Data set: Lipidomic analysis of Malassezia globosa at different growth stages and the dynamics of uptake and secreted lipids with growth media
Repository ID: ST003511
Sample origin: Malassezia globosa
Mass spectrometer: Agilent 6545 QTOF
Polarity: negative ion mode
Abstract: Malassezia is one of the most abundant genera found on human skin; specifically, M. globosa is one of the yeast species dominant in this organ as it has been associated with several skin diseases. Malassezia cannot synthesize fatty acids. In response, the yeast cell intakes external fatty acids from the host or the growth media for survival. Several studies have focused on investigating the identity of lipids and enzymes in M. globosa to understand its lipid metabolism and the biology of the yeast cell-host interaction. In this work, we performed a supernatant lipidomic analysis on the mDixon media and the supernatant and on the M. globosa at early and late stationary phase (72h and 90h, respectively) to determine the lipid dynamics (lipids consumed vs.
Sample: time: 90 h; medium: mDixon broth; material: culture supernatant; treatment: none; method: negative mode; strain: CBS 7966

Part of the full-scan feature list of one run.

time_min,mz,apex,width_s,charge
19.29,248.972,1.4e3,3,-
19.30,461.330,1.2e3,4,-
19.31,1502.157,1.3e3,29,-
19.31,503.323,1.2e3,2,-
19.32,1097.201,1.6e3,8,-
19.32,248.969,9.9e2,3,-
19.33,145.048,1.5e3,7,-
19.33,102.005,1.2e3,8,-
19.33,1499.158,1.0e3,30,1
19.33,149.004,1.2e3,2,-
19.35,532.320,1.1e3,25,-
19.35,118.000,1.0e3,3,-
19.36,429.303,1.4e3,24,-
19.37,1501.158,1.6e3,31,-
19.37,190.019,1.4e3,7,-
19.38,461.328,1.2e3,5,-
19.38,157.014,2.4e3,26,-
19.38,129.021,1.6e3,3,-
19.38,105.017,1.0e3,17,-
19.39,265.149,1.3e3,6,-
19.40,1247.220,1.0e3,10,1
19.41,1249.218,1.2e3,6,1
19.41,996.080,1.1e3,6,1
19.43,955.971,1.6e3,18,-
19.43,128.999,1.1e3,7,-
19.44,501.308,1.0e3,20,-
19.45,560.330,1.1e3,5,-
19.46,204.018,2.1e3,22,-
19.47,462.314,1.2e3,9,-
19.47,490.315,1.2e3,6,-
19.48,559.328,1.3e3,42,-
19.48,730.567,9.9e2,4,-
19.49,218.928,1.4e3,12,-
19.50,712.581,1.9e3,5,-
19.50,163.004,1.3e3,3,-
19.50,132.868,1.3e3,3,-
19.50,413.309,1.2e3,4,-
19.50,148.008,1.0e3,3,-
19.50,811.578,1.7e3,5,1
19.50,827.571,1.1e3,7,-
19.51,757.567,1.2e3,5,-
19.52,174.007,2.0e3,13,-
19.53,248.971,1.2e3,19,-
19.53,810.579,1.2e3,5,-
19.54,118.996,1.3e3,5,-
19.55,335.013,1.4e3,4,-
19.57,1503.156,1.3e3,39,-
19.57,381.234,1.2e3,3,-
19.58,218.031,1.2e3,10,-
19.58,191.016,1.7e3,7,-
19.58,461.331,1.5e3,8,-
19.58,132.013,1.4e3,10,-
19.60,529.323,9.9e2,15,-
19.60,149.005,1.2e3,9,-
19.61,104.997,2.9e3,4,-
19.62,1449.341,2.0e3,5,1
19.62,558.332,1.2e3,31,-
19.63,490.316,1.0e3,10,-
19.64,249.021,1.0e3,13,-
19.65,1279.102,1.5e3,11,1
19.66,157.012,1.6e3,2,-
19.67,1278.103,1.2e3,15,-
19.69,1176.783,1.3e3,5,-
19.69,297.048,1.1e3,7,-
19.70,1420.293,2.6e3,5,-
19.71,1305.300,1.2e3,6,-
19.71,1307.300,1.2e3,6,1
19.72,1421.293,2.3e3,5,1
19.72,187.004,2.3e3,9,-
19.72,1418.295,1.0e3,5,-
19.73,1419.294,2.4e3,5,-
19.73,1306.300,1.3e3,5,-
19.73,186.007,1.9e3,5,-
19.73,202.999,1.0e3,10,-
19.74,232.013,1.5e3,7,-
19.75,204.997,1.5e3,6,-
19.75,218.052,1.1e3,15,-
19.76,233.009,1.9e3,8,-
19.76,457.300,1.3e3,14,-
19.77,447.314,1.2e3,4,-
19.78,340.204,1.0e3,7,-
19.79,694.638,1.8e3,6,1
19.82,543.318,1.2e3,10,-
19.84,1176.782,1.1e3,22,-
19.86,128.002,1.0e3,11,-
19.90,1175.779,1.2e3,76,-
19.91,145.048,1.3e3,13,-
19.91,458.319,1.0e3,5,-
19.92,543.315,9.9e2,3,-
19.92,223.028,2.2e3,5,-
19.92,1613.376,1.1e3,6,1
19.92,149.009,1.1e3,3,-
19.93,1439.191,1.1e3,6,1
19.93,165.041,3.1e3,2,-
19.93,313.079,2.2e3,5,-
19.93,326.188,1.3e3,9,-
19.94,1612.377,1.2e3,3,-
19.96,133.010,1.5e3,6,-
19.99,143.901,2.3e3,32,-
19.99,233.029,1.1e3,7,-
